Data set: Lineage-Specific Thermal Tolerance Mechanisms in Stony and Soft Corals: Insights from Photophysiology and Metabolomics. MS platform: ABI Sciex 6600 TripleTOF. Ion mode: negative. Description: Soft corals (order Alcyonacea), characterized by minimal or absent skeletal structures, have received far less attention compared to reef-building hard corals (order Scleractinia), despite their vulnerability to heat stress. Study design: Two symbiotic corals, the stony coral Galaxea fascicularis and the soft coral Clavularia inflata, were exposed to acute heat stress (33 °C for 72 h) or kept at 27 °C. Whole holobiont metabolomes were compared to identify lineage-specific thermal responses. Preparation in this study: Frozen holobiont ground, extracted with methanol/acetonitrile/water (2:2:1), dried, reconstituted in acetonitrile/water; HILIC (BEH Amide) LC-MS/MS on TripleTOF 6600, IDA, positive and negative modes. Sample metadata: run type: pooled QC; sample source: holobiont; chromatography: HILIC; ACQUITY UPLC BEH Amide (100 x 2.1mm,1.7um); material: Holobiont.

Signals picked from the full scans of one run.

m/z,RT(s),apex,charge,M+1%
173.036,141,1.2e6,-,-
123.020,141,1.1e6,-,-
136.023,141,8.3e5,-,-
1017.524,141,8.3e5,-,-
91.030,141,1.4e7,1,6
106.041,141,9.0e6,-,-
710.524,141,8.4e6,1,39
524.189,141,3.8e6,1,32
778.576,141,3.5e6,-,-
467.386,141,3.3e6,-,-
830.583,141,3.2e6,1,48
898.629,141,2.8e6,1,50
821.620,141,2.5e6,1,52
133.052,141,1.5e6,-,-
86.001,141,1.2e6,-,-
200.057,141,1.2e6,-,-
649.237,141,1.1e6,-,-
394.126,141,9.8e5,-,-
148.015,141,6.9e5,-,-
129.989,141,6.8e5,-,-
146.000,141,6.6e5,-,-
794.608,142,5.3e6,1,57
494.397,142,5.3e6,1,39
735.534,142,4.0e6,-,-
779.582,142,3.2e6,-,-
857.601,142,3.1e6,-,-
303.233,142,3.0e6,-,-
852.614,142,2.9e6,-,-
669.498,142,2.7e6,-,-
764.561,142,2.5e6,1,68
709.517,142,2.4e6,-,-
864.624,142,2.0e6,-,-
835.600,142,1.8e6,-,-
836.597,142,1.7e6,-,-
880.618,142,1.5e6,-,-
94.960,142,1.3e6,-,-
86.733,142,1.1e6,-,-
504.381,142,1.1e6,-,-
721.517,142,8.2e5,-,-
174.020,142,7.9e5,-,-
96.970,142,7.8e5,-,-
510.173,143,1.2e7,1,26
766.576,143,1.2e7,1,49
736.534,143,7.9e6,1,44
997.557,143,5.1e6,1,56
159.103,143,3.7e6,-,-
682.493,143,3.4e6,-,-
126.905,143,2.3e6,-,-
463.283,143,2.2e6,1,32
97.041,143,1.7e6,-,-
169.098,143,1.7e6,-,-
270.110,143,1.2e6,-,-
829.573,143,1.2e6,-,-
480.163,143,1.2e6,-,-
83.395,143,1.2e6,-,-
695.441,143,1.1e6,-,-
159.043,143,8.2e5,-,-
623.330,143,1.3e7,1,38
809.582,143,9.3e6,1,51
823.597,143,7.7e6,1,55
556.216,143,6.5e6,1,29
722.517,143,2.2e6,-,-
669.446,143,2.2e6,-,-
255.088,143,2.2e6,-,-
748.530,143,2.1e6,1,53
579.305,143,1.9e6,-,-
499.339,143,1.9e6,-,-
119.036,143,1.7e6,-,-
708.509,143,1.4e6,-,-
866.633,143,1.3e6,-,-
707.503,143,1.2e6,-,-
645.888,143,1.2e6,-,-
117.046,143,9.3e5,-,-
315.063,143,7.7e5,-,-
103.030,143,7.6e5,-,-
103.017,143,7.5e5,-,-
784.574,144,8.2e6,1,53
842.597,144,7.1e6,1,41
739.515,144,3.5e6,1,73
478.366,144,2.5e6,1,36
327.233,144,1.8e6,-,-
119.025,144,1.6e6,-,-
902.612,144,1.5e6,-,-
238.012,144,1.4e6,-,-
451.355,144,1.3e6,-,-
813.583,144,1.2e6,-,-
243.099,144,1.1e6,-,-
437.339,144,9.1e5,-,-
256.237,144,8.8e5,-,-
185.093,144,7.0e5,-,-
142.087,145,3.8e6,-,-
105.046,145,2.9e6,-,-
497.168,145,2.6e6,-,-
249.077,145,2.4e6,-,-
969.521,145,1.8e6,1,61
868.604,145,1.1e6,-,-
98.036,145,8.6e5,-,-
136.999,145,6.5e5,-,-
439.354,145,8.3e6,1,31
808.586,145,2.2e6,-,-
738.544,145,1.9e6,-,-
780.522,145,1.4e6,-,-
469.294,145,1.2e6,-,-
667.410,146,1.0e7,1,34
699.360,146,4.9e6,1,41
764.524,146,2.7e6,1,52
420.105,146,1.3e6,-,-
158.036,146,1.1e6,-,-
724.529,146,1.1e6,-,-
73.041,146,9.2e5,-,-
354.237,146,7.2e5,-,-
231.088,146,6.9e5,-,-
289.181,146,6.9e5,-,-
170.011,146,6.7e5,-,-
957.558,147,1.3e7,1,52
955.543,147,8.0e6,1,60
241.072,147,6.1e6,2,23
86.025,147,2.1e6,-,-
1017.579,147,1.7e6,-,-
641.414,147,1.2e6,-,-
744.555,147,1.2e6,-,-
794.570,147,1.0e6,-,-
221.057,147,9.5e5,-,-
269.078,147,8.8e5,-,-
171.030,147,8.5e5,-,-
787.514,147,8.0e5,-,-
135.020,147,9.0e6,-,-
113.036,147,2.5e6,-,-
541.267,147,1.7e6,-,-
818.592,147,1.4e6,-,-
274.093,147,1.1e6,-,-
188.047,147,1.1e6,-,-
816.574,147,8.6e5,-,-
156.057,147,8.1e5,-,-
142.051,147,7.5e5,-,-
105.033,147,6.7e5,-,-
87.020,148,1.1e7,-,-
489.347,148,6.0e6,-,-
255.233,148,4.0e6,-,-
82.041,148,4.0e6,-,-
796.587,148,2.6e6,1,55
491.223,148,2.4e6,-,-
853.609,148,2.1e6,-,-
145.052,148,1.2e6,-,-
742.540,148,1.0e6,-,-
801.577,148,9.2e5,-,-
497.325,148,8.1e5,-,-
943.544,148,6.6e5,-,-
438.334,148,1.0e7,1,26
411.323,148,6.0e6,-,-
766.539,148,5.2e6,1,51
82.030,148,4.7e6,-,-
462.336,148,4.0e6,-,-
870.623,148,2.9e6,1,63
181.062,148,2.1e6,-,-
481.293,148,1.3e6,-,-
74.025,148,1.2e6,-,-
96.020,148,1.1e6,-,-
302.221,148,1.1e6,-,-
931.542,149,9.9e6,1,54
929.527,149,5.9e6,-,-
933.556,149,5.1e6,-,-
397.135,149,4.8e6,1,24
673.345,149,4.0e6,1,40
360.039,149,3.7e6,-,-
234.065,149,1.6e6,-,-
796.513,149,1.5e6,-,-
142.041,149,1.3e6,-,-
991.571,149,1.3e6,1,64
250.095,149,1.3e6,-,-
542.200,149,1.1e6,-,-
639.379,149,1.0e6,-,-
182.046,149,9.0e5,-,-
172.958,149,7.8e5,-,-
937.587,149,7.4e5,-,-
133.016,149,6.8e5,-,-
935.571,150,1.9e6,-,-
183.993,150,1.1e6,-,-
193.087,150,1.0e6,-,-
1085.554,150,8.3e5,-,-
310.116,150,7.8e5,-,-
208.073,150,6.5e5,-,-
275.202,150,4.2e6,1,25
301.217,150,3.9e6,-,-
280.058,150,3.6e6,-,-
886.620,150,2.3e6,1,47
559.473,150,1.2e6,-,-
484.194,150,9.3e5,-,-
579.283,150,7.6e5,-,-
169.016,150,7.1e5,-,-
79.030,151,7.8e6,-,-
122.036,151,2.3e6,-,-
812.582,151,2.2e6,-,-
869.603,151,2.1e6,-,-
86.001,151,1.1e6,-,-
810.567,151,8.0e5,-,-
557.458,151,7.3e5,-,-
327.233,151,6.3e5,-,-
99.009,152,6.5e6,-,-
782.535,152,5.8e6,1,53
